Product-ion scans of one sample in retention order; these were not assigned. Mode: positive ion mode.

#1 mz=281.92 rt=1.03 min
270.42 373
269.92 999
261.42 367
260.91 596
252.92 493
249.91 397
219.93 385
194.43 427
166.09 403
114.76 397

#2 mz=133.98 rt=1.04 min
134.11 217
133.98 999
125.97 233
124.97 233
116.93 393
115.96 233
107.46 217
107.05 217
98.15 191
97.96 254

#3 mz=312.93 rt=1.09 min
312.93 962
295.92 239
294.92 917
290.90 283
277.91 235
276.91 999
272.89 410
267.91 250
266.92 310
258.90 287

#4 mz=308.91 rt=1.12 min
300.41 539
297.92 556
290.89 686
274.93 495
272.90 652
271.92 539
262.91 487
260.91 999
215.96 573
171.12 530

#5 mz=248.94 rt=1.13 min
241.94 475
232.93 572
230.90 459
210.68 491
200.94 467
193.88 451
170.41 653
162.12 548
160.41 491
136.07 999

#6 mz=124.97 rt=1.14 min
124.66 627
120.94 999
112.78 767
110.97 837

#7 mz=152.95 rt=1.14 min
152.95 384
134.94 999
134.48 435
128.02 263
116.94 352
113.96 237
110.01 365
107.04 352
102.52 320
97.98 365

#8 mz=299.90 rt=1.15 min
284.93 663
272.43 513
270.44 513
269.91 999
266.96 672
263.88 513
261.41 504
260.92 575
239.16 575
230.93 822

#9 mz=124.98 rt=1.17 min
116.93 999
115.97 914
107.20 271

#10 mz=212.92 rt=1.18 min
212.96 617
209.96 561
200.94 493
175.96 450
163.96 493
154.95 684
142.98 647
133.98 999
125.98 432
115.97 666

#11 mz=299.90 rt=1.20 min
292.42 662
290.91 694
281.91 620
269.92 704
267.44 683
265.91 662
262.96 620
248.94 999
224.98 641
137.07 610

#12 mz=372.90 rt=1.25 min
372.90 364
356.88 364
355.88 233
354.89 999
350.37 214
335.57 259
330.93 203
318.86 255
316.85 203
291.57 237

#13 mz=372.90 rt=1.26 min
372.90 317
356.88 262
355.90 444
354.89 999
337.87 245
336.88 403
329.88 382
318.86 369
227.18 276
176.94 231

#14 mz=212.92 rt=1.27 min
194.91 623
192.95 413
191.94 592
180.63 444
172.97 389
163.96 438
163.45 432
144.00 432
142.99 999
133.98 450

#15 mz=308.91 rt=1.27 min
308.98 617
291.90 617
290.90 861
272.88 999
269.92 978
263.44 691
260.91 595
256.91 595
242.92 648
229.94 670

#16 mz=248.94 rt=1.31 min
248.94 999
230.93 686
223.42 533
216.94 957
212.92 508
208.17 542
204.93 533
200.94 508
180.95 533
144.86 500

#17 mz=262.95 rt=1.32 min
262.96 723
245.94 411
244.93 978
234.95 999
213.95 468
200.92 602
194.90 432
192.94 425
180.95 460
176.98 411

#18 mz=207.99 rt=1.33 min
201.97 401
190.43 339
184.97 999
183.96 469
180.95 376
177.44 351
175.95 574
166.96 814
123.95 432
107.03 364

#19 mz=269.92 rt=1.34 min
266.92 550
255.94 559
251.94 477
239.95 550
236.91 532
230.93 999
221.93 458
220.44 458
192.97 541
162.94 467

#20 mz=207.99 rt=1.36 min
200.95 503
196.47 496
193.43 433
192.96 456
184.97 999
175.96 425
174.00 488
168.92 606
168.56 417
144.00 417

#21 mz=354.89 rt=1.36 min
352.91 765
342.06 728
335.93 641
326.92 777
320.87 641
314.89 999
306.12 777
302.90 641
258.93 654
230.93 938

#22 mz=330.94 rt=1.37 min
310.88 456
310.37 473
308.90 999
293.68 491
282.89 543
249.93 535
228.90 447
214.92 587
199.07 535
114.06 500

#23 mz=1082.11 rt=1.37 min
996.53 123
161.11 688
145.08 148
144.08 999
144.05 112
143.08 134
117.07 118
112.55 162
103.06 120
94.86 120

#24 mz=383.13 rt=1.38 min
383.12 253
340.89 174
328.83 166
326.36 160
313.22 166
239.02 281
225.03 457
224.03 342
223.03 999
221.01 177

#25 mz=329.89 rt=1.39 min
314.28 620
308.25 652
291.39 641
290.90 925
278.91 631
270.91 841
269.92 589
253.37 662
236.91 999
164.52 641

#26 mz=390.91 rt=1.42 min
386.88 470
368.87 802
366.93 470
354.89 999
352.86 495
348.26 546
339.41 461
338.90 495
320.88 529
295.87 478

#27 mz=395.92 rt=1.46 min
379.90 576
377.90 999
372.90 536
359.87 639
352.90 471
346.87 471
336.90 559
327.90 503
325.97 488
318.87 543

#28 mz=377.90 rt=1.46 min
377.91 999
331.21 843
330.40 568
329.57 596
326.41 541
318.44 568
308.39 522
290.72 522
274.85 513
264.84 568

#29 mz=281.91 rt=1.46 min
272.93 430
269.92 999
268.90 404
261.91 417
248.81 390
239.94 450
233.94 377
227.45 516
215.90 377
201.91 390

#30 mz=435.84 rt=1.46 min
434.17 469
416.86 389
414.90 999
395.97 389
395.36 436
368.88 442
351.87 429
314.85 523
300.90 369
249.90 396

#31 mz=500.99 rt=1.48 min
473.31 487
460.49 512
437.48 999
436.85 529
436.36 462
428.52 487
370.36 479
368.82 520
366.15 512
281.60 495

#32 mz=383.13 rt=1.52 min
383.15 201
332.23 204
331.21 196
313.21 301
241.04 333
240.03 230
225.05 235
225.03 684
223.03 999
221.01 423

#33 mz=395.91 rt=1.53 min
395.92 695
385.50 412
378.91 419
377.90 405
369.54 459
368.89 439
366.86 999
354.89 607
329.89 560
297.86 385

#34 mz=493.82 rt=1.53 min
452.13 479
451.95 503
448.86 503
396.84 429
380.79 495
378.88 999
368.88 801
361.38 462
319.88 446
314.85 429

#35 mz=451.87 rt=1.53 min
429.85 539
414.85 999
402.85 591
394.51 460
392.83 504
368.89 669
362.22 573
348.49 573
239.06 478
215.17 513

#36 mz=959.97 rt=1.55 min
959.96 999
946.28 366
895.61 247
876.61 415
872.04 208
798.12 336
750.67 277
740.17 346
251.64 485
196.95 336

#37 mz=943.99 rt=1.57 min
943.99 999
895.65 248
891.54 413
862.63 293
854.59 188
841.14 330
829.79 233
815.65 218
622.76 285
474.62 300

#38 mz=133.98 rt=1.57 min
134.00 461
133.98 999
115.97 659
113.96 395

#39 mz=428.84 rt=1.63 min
402.87 429
401.85 999
400.04 437
378.18 531
372.39 421
368.87 421
368.38 453
362.35 414
353.35 445
214.16 429

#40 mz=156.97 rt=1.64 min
145.49 193
142.99 297
133.98 999
124.97 282
121.04 196
116.98 211
107.96 181
107.46 184
106.99 595
106.96 190

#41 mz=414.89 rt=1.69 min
414.89 731
413.28 999
408.64 555
391.86 657
383.28 546
378.88 721
376.87 629
348.88 638
347.85 574
329.90 592

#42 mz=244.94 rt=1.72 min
239.93 385
232.97 327
232.93 643
231.93 603
231.43 448
230.93 999
205.45 408
196.91 327
176.90 413
171.12 368

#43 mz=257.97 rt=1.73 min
252.97 592
236.95 636
235.95 426
234.95 535
224.72 445
216.94 503
214.92 999
198.94 796
187.46 414
158.93 535

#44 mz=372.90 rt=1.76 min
372.90 160
357.88 224
356.88 291
355.89 198
354.89 999
336.88 164
332.40 140
330.22 140
318.87 160
227.17 178

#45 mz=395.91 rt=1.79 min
377.90 999
376.38 528
355.55 495
297.33 593
293.88 463
290.90 820
261.42 503
255.10 495
253.87 471
102.05 455

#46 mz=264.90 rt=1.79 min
245.93 361
244.93 999
242.92 249
240.94 276
236.91 334
234.96 288
233.94 245
226.92 439
221.93 412
216.94 377

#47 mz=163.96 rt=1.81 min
163.97 465
149.06 456
143.99 448
142.99 474
134.98 465
133.98 999
127.94 551
127.87 517
125.99 792
124.98 491

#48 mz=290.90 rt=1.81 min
265.92 670
262.92 648
260.91 768
244.94 999
234.96 736
220.91 615
218.40 637
205.10 692
193.93 702
172.97 626

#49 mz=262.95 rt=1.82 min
262.93 487
244.94 809
239.94 570
226.92 999
224.89 537
221.93 537
212.40 512
182.99 512
153.91 462
104.46 462

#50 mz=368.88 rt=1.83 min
359.23 810
354.89 955
351.38 799
336.87 966
330.88 666
329.89 999
327.88 733
323.38 655
313.86 666
294.38 688

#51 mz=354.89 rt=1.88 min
339.87 549
314.86 569
314.06 559
305.89 629
286.92 529
284.93 569
266.39 559
258.92 639
230.93 999
208.90 569

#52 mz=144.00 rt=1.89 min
134.94 260
133.98 999
131.51 337
130.03 266
124.97 370
122.02 337
115.97 603
106.97 376
104.01 305
97.96 337

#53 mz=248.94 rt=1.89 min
234.95 552
214.55 503
211.46 503
207.94 463
202.45 512
197.93 479
191.94 715
173.93 999
172.97 479
163.96 471

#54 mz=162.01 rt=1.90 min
143.99 193
142.99 999
141.95 234
137.67 280
136.98 362
136.95 350
133.98 286
131.00 298
124.97 374
97.97 257

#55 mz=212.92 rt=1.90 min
210.96 369
194.96 375
176.80 326
142.99 640
133.98 999
125.98 885
124.98 472
122.97 348
118.94 320
116.48 353

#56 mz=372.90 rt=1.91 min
372.89 587
356.88 527
354.89 999
326.85 255
325.86 247
323.89 225
306.90 221
250.88 238
227.18 225
209.08 234

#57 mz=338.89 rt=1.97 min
336.88 619
332.94 639
317.88 649
309.62 649
297.90 999
295.92 849
255.89 589
254.89 559
186.92 539
174.10 599

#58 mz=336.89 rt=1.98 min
337.10 709
322.32 569
321.90 709
309.90 639
304.91 599
299.56 569
290.90 999
277.90 559
276.91 679
237.09 559

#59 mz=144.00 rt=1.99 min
135.97 275
134.98 280
134.48 280
133.98 775
125.48 321
124.97 999
122.02 260
118.48 321
116.93 235
103.03 245

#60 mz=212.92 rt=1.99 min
193.95 999
191.94 609
182.92 666
180.14 552
142.98 809
134.98 571
134.95 647
133.98 571
128.50 599
125.99 809

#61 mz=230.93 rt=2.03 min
230.93 738
212.17 541
204.63 616
200.94 943
195.63 868
194.91 579
191.95 850
173.93 999
164.94 588
161.02 532

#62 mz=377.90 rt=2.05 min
360.84 605
359.89 596
337.88 575
335.87 575
331.19 686
320.88 999
318.88 585
301.92 605
299.90 626
228.93 596

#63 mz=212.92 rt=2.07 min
200.95 854
199.14 563
196.98 645
191.94 863
175.95 536
171.98 500
170.96 772
151.94 681
137.06 518
133.98 999

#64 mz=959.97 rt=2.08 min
959.96 999
959.67 190
957.99 224
892.62 224
874.50 218
866.61 247
852.11 212
851.66 218
801.68 184
246.16 190

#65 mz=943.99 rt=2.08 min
943.99 999
861.56 199
853.61 210
840.14 181
829.11 263
767.29 228
679.80 216
671.90 181
517.29 263
230.35 374

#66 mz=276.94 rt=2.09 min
253.96 208
252.97 239
236.95 204
235.96 199
234.95 999
216.94 337
198.96 178
198.93 285
180.95 304
134.94 201

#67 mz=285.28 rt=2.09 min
285.28 654
278.54 590
270.92 618
269.92 999
260.91 781
227.93 863
222.93 545
216.39 718
214.90 545
188.54 509

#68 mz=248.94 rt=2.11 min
248.94 945
232.93 945
227.96 774
208.93 655
207.93 709
195.45 677
194.91 763
192.95 655
191.94 988
164.93 999

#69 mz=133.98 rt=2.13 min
133.98 999
133.95 437
129.52 518
124.97 767
120.56 437
116.93 785
106.97 580
100.46 553
98.01 428
97.96 490

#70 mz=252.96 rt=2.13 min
252.96 229
239.93 97
236.95 80
235.96 125
234.95 999
232.96 90
216.94 578
200.92 104
199.93 95
198.93 276

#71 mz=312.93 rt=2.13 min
312.93 655
308.92 211
308.41 321
299.91 305
296.91 246
294.92 999
278.90 224
276.91 551
269.93 250
258.90 266

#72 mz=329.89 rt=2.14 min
314.56 567
312.92 730
308.93 567
304.90 999
279.93 634
256.37 547
255.37 596
242.94 567
241.19 577
224.08 605

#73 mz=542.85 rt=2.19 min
521.49 466
507.50 425
498.49 479
490.34 398
482.89 385
464.88 446
447.86 364
446.87 513
428.85 999
375.00 364

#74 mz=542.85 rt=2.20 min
507.51 513
498.50 999
480.48 363
465.88 383
464.87 551
446.87 571
430.87 363
428.86 519
392.83 441
374.82 350

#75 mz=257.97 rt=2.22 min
257.96 404
252.95 331
234.95 999
232.93 585
231.95 283
230.94 307
216.94 356
215.93 283
198.92 400
101.95 302

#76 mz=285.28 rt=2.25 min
285.28 647
275.41 387
269.92 415
268.92 668
261.91 781
258.90 408
248.94 443
234.95 520
233.90 999
216.41 443

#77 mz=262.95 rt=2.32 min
245.93 705
244.94 919
231.93 508
229.09 518
226.92 633
221.92 999
214.92 580
202.94 571
201.43 490
200.95 500

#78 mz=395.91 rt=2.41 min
395.93 458
377.90 999
368.88 663
355.88 488
337.39 420
329.89 420
300.04 420
294.52 526
291.01 526
273.07 458

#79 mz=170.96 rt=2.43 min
170.96 245
152.95 380
148.02 235
146.03 255
136.94 260
134.94 999
133.98 490
130.01 240
116.93 385
110.01 235

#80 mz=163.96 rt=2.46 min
163.98 407
163.96 414
154.97 518
142.48 481
134.97 459
133.98 459
125.99 999
125.48 392
115.97 429
97.96 481

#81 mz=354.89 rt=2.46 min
316.12 645
313.88 708
313.38 687
297.90 833
284.11 635
274.84 645
274.65 770
254.95 624
248.94 999
159.10 635

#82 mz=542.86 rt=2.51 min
517.26 613
498.49 999
482.89 583
465.83 583
464.88 821
446.86 900
428.32 544
402.84 564
397.44 643
132.99 544

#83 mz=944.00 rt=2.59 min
943.99 999
926.47 172
894.89 158
811.98 148
789.34 158
743.60 158
654.78 182
629.37 175
259.12 151
134.05 168

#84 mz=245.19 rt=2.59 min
245.18 999
235.08 846
232.59 326
230.93 463
221.93 626
219.09 358
201.41 342
188.09 331
132.10 841
127.53 368

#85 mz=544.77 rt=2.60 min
544.77 690
542.31 554
542.28 560
473.19 518
464.88 539
443.23 891
442.73 999
428.85 697
426.27 518
144.08 510

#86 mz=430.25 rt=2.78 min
430.24 999
399.63 117
354.86 117
354.79 115
305.85 132
227.18 286
216.12 386
216.10 117
159.07 178
115.04 187

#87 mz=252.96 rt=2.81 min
252.96 539
241.94 106
235.95 143
234.95 999
222.42 102
216.98 111
216.94 350
198.93 242
180.95 111
155.47 109

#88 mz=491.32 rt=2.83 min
471.19 543
448.86 789
446.10 491
427.66 508
396.88 999
387.86 614
360.68 526
342.86 526
305.55 561
96.25 552

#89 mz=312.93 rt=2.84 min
312.93 964
311.26 486
298.18 548
294.92 999
287.93 423
286.91 562
282.59 451
276.91 506
264.91 486
219.10 437

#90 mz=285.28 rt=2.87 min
285.29 421
268.93 743
260.91 999
260.29 428
255.53 421
250.91 421
222.97 428
203.91 481
182.94 466
157.01 668

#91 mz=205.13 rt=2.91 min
205.13 434
203.13 320
184.97 377
183.96 223
178.12 999
174.98 263
146.96 267
120.95 267
118.07 223
115.01 223

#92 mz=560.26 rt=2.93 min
560.26 999
558.24 144
511.01 142
508.27 130
495.01 130
467.75 137
460.88 139
398.36 146
222.05 130
137.65 132

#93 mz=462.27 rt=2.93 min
446.29 999
437.55 445
413.53 460
400.86 492
399.85 445
384.85 429
339.87 445
335.24 617
254.16 445
243.17 468

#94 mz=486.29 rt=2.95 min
486.27 396
464.87 999
446.86 368
436.28 286
432.08 243
428.86 639
410.85 415
392.83 294
368.89 235
332.87 251

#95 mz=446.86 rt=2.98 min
447.23 868
444.90 901
412.30 836
382.98 852
372.11 885
345.49 917
335.89 852
263.86 852
252.85 983
239.58 999

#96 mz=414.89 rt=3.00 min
412.28 999
396.25 708
377.35 687
360.36 572
352.06 583
338.12 926
305.16 656
252.63 843
243.63 593
211.14 614

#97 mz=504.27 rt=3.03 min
504.26 999
502.24 57
487.25 45
486.25 104
468.24 80
450.23 125
442.26 67
428.83 52
424.26 75
378.61 48

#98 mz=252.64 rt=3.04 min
252.96 243
252.64 461
248.94 226
243.63 444
234.95 999
230.93 192
216.94 300
211.05 187
198.93 436
172.97 218

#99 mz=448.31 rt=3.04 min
432.86 503
418.56 512
415.87 463
413.35 528
412.28 707
389.88 520
379.36 455
367.59 699
359.24 617
337.25 999

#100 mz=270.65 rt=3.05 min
270.65 269
262.14 460
261.64 999
252.64 561
244.14 254
243.63 392
238.66 247
236.83 191
214.92 229
188.10 174

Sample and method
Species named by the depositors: Montastraea annularis
Acquired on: maXis
Run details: method: maXis
Title: M annularis microbial community isolates
